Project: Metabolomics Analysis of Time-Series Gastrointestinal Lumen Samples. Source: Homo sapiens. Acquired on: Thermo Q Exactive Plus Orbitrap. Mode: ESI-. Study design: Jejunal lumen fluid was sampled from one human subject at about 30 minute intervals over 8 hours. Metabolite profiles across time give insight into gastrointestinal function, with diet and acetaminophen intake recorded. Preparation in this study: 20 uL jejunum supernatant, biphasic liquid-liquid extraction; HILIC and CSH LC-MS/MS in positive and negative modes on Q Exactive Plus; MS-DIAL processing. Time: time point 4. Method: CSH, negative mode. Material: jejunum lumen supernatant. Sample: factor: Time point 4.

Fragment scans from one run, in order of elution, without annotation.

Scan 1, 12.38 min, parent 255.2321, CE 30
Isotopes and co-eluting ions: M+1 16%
strong (>30%): 255.2320
weak (<5%): 173.1164

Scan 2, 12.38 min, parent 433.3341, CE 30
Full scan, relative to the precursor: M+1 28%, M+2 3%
strong (>30%): 198.2549 230.9248 331.2666
medium (5-30%): 97.0415 97.9093 118.9680 119.8617 304.2103

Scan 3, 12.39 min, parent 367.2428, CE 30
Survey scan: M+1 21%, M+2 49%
strong (>30%): 121.0275 142.0428 200.9879 202.9865 217.0019

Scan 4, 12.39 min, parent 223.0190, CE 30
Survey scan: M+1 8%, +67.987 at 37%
strong (>30%): 141.0154
weak (<5%): 99.0050

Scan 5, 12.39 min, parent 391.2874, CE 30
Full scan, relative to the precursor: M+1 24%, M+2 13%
strong (>30%): 199.4514 331.2664
medium (5-30%): 77.5551 123.5605 123.6047 125.3807 131.9631 187.4845 235.7140 378.8270

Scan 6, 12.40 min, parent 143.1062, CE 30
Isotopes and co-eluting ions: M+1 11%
strong (>30%): 143.1060
medium (5-30%): 70.3571

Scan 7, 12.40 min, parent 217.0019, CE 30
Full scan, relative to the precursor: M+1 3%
strong (>30%): 174.9911 217.0016
medium (5-30%): 116.9384 156.9415
weak (<5%): 90.0204 115.9189 132.9804 135.0441 154.9462 159.1008 196.9926 201.7701

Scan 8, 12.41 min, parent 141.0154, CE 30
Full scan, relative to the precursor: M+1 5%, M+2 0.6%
strong (>30%): 73.4791 84.1354 106.0387 107.4186

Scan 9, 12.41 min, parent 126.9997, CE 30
strong (>30%): 83.5107 90.5267

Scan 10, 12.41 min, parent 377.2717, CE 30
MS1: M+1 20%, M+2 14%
strong (>30%): 86.7983 108.0670 124.3486 206.6504 324.0295

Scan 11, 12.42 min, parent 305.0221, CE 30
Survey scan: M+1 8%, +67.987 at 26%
strong (>30%): 141.0154

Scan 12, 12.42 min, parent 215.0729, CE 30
strong (>30%): 215.0725
medium (5-30%): 149.1153 154.9458
weak (<5%): 92.0486 93.0520 117.8455 129.8316 138.0372 142.9952 143.9987 147.0988 148.1098 159.0105 172.9556
